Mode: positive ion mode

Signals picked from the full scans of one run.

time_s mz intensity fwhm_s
39 158.967 6.4e1 5
42 223.993 4.0e2 4
42 200.978 2.4e2 5
42 112.009 2.4e2 4
42 638.891 1.7e2 3
42 639.893 1.5e2 3
42 114.991 1.5e2 4
42 225.993 1.5e2 3
42 128.023 1.2e2 3
42 642.890 1.1e2 3
42 268.955 1.1e2 3
42 384.934 1.0e2 3
42 183.968 1.0e2 5
42 202.977 8.7e1 3
42 383.935 8.3e1 2
42 672.842 8.2e1 3
42 410.927 7.5e1 4
42 414.897 6.8e1 3
42 269.953 6.5e1 3
42 100.028 5.4e1 5
43 110.003 7.5e2 3
43 182.966 3.1e2 5
43 213.921 1.9e2 4
43 640.892 1.8e2 3
43 413.887 1.4e2 3
43 382.937 1.3e2 3
43 641.886 1.3e2 4
43 224.996 1.3e2 4
43 184.968 1.1e2 4
43 151.040 1.1e2 5
43 671.845 9.8e1 3
43 670.847 8.3e1 4
43 231.932 6.7e1 3
43 214.919 6.6e1 4
43 255.948 6.0e1 4
43 112.970 5.9e1 5
43 182.968 3.0e2 5
43 111.012 2.7e2 4
43 140.965 1.9e2 5
45 490.797 8.1e1 2
46 526.763 3.9e2 3
46 694.689 1.6e2 3
46 610.727 1.3e2 3
46 1116.493 1.1e2 3
46 780.647 1.0e2 2
46 444.800 9.6e1 3
46 1165.458 6.4e1 2
46 510.791 5.5e1 3
47 274.879 2.5e2 3
47 710.666 1.9e2 3
47 962.544 1.4e2 4
47 628.696 1.4e2 3
47 862.614 1.3e2 3
47 778.652 1.2e2 3
47 1030.543 1.1e2 3
47 358.842 8.8e1 3
47 290.848 3.2e3 2
47 206.884 1.8e3 3
47 542.734 1.3e3 3
47 458.773 1.1e3 4
47 292.852 1.0e3 4
47 544.735 7.0e2 5
47 208.889 5.7e2 3
47 460.773 4.9e2 3
47 124.927 2.2e2 3
47 626.699 2.2e2 3
47 374.814 2.0e2 3
47 800.584 1.9e2 2
47 718.617 1.8e2 2
47 546.736 1.7e2 3
47 712.662 1.6e2 3
47 294.854 1.5e2 4
47 880.584 1.5e2 3
47 291.858 1.4e2 3
47 1048.509 1.4e2 3
47 1132.465 1.2e2 2
47 946.563 1.1e2 3
47 376.814 8.1e1 3
47 952.539 7.8e1 3
47 612.718 7.6e1 3
47 1298.390 6.7e1 3
48 122.924 1.1e3 3
48 296.815 1.2e2 2
49 212.854 4.1e2 2
49 214.854 1.2e2 3
49 185.037 9.6e2 2
49 175.123 2.5e2 2
49 171.021 2.1e2 2
49 105.114 7.7e1 2
49 448.761 5.8e1 3
50 147.079 5.9e2 3
50 310.833 1.7e2 3
50 184.078 9.5e1 3
50 134.049 9.1e1 3
50 258.112 9.6e1 4
51 130.049 5.2e2 3
51 305.140 7.1e1 4
51 149.070 5.3e1 3
51 131.057 5.3e1 4
51 102.057 1.2e2 4
51 186.023 7.5e1 3
52 219.030 1.3e2 4
53 215.027 6.0e1 4
53 455.120 4.2e2 3
54 138.056 4.0e2 2
55 293.067 5.9e2 2
55 265.024 6.0e1 7
55 116.071 3.0e2 2
55 111.046 7.8e1 2
55 264.021 5.6e1 5
55 129.057 5.3e1 2
56 489.202 8.8e1 5
56 543.136 9.8e2 3
56 325.116 9.2e2 3
56 343.130 4.5e2 2
56 127.041 3.7e2 3
56 335.070 3.7e2 2
56 705.192 2.9e2 3
56 145.053 2.5e2 3
56 505.178 2.5e2 2
56 163.064 1.7e2 4
56 523.195 1.6e2 2
56 487.170 1.1e2 2
56 1047.309 9.2e1 2
56 109.030 6.8e1 2
56 277.112 5.6e1 5
57 276.124 2.1e2 3
57 289.097 1.7e2 2
57 261.045 1.3e2 3
57 271.086 8.2e1 3
57 527.154 6.0e1 3
57 686.256 5.8e1 3
57 348.074 7.2e2 2
57 783.224 9.9e1 4
57 712.204 9.4e1 4
57 1407.454 8.3e1 2
57 707.225 7.9e1 5
57 441.107 6.6e1 4
57 1032.308 5.7e1 3
57 1750.547 5.6e1 3
58 381.070 2.8e3 6
58 382.086 6.2e2 7
58 383.085 4.9e2 6
58 723.203 3.6e2 4
58 365.110 2.8e2 6
58 738.161 1.6e2 5
58 1065.320 1.4e2 4
58 476.167 9.0e1 5
58 541.143 8.5e1 4
58 576.105 8.3e1 5
58 558.086 6.4e1 3
58 263.021 2.9e2 10
59 396.042 9.2e1 6
59 837.143 6.0e1 5
59 836.139 5.8e1 5
59 517.012 8.8e1 4
60 460.210 8.8e1 4
61 118.089 9.9e1 5
61 276.000 5.7e1 11
77 118.089 1.2e2 4
78 348.072 8.5e2 2
78 484.126 1.1e2 3
78 277.035 9.0e1 4
78 146.096 8.0e1 2
78 219.103 6.9e1 2
79 364.073 6.6e1 4
81 185.013 5.7e1 6
81 169.017 7.6e1 3
86 150.062 1.3e2 5
86 133.036 7.6e1 5
88 462.987 9.7e1 4
88 461.980 7.9e1 3
88 222.065 6.1e1 4
89 169.016 2.4e2 4
89 337.097 1.6e2 4
89 242.994 1.6e2 3
89 113.028 8.7e1 4
89 143.038 6.5e1 4
89 125.026 6.1e1 3
89 141.023 6.0e1 4
90 139.007 1.7e2 4
90 393.987 1.6e2 3
90 437.978 1.5e2 3
90 111.010 5.9e1 2
90 157.019 5.8e1 3
90 129.022 1.8e2 4
95 130.053 6.5e1 5
99 165.058 2.4e2 8
101 123.046 2.3e2 8
108 141.963 6.3e1 20
109 322.091 1.4e2 11
109 330.065 8.8e1 4
110 332.140 2.1e2 3
111 113.036 8.2e1 3
113 182.083 4.9e2 3
113 613.163 3.6e2 4
113 165.057 3.0e2 2
113 484.125 1.6e2 4
113 136.079 1.5e2 3
113 308.090 1.2e2 3
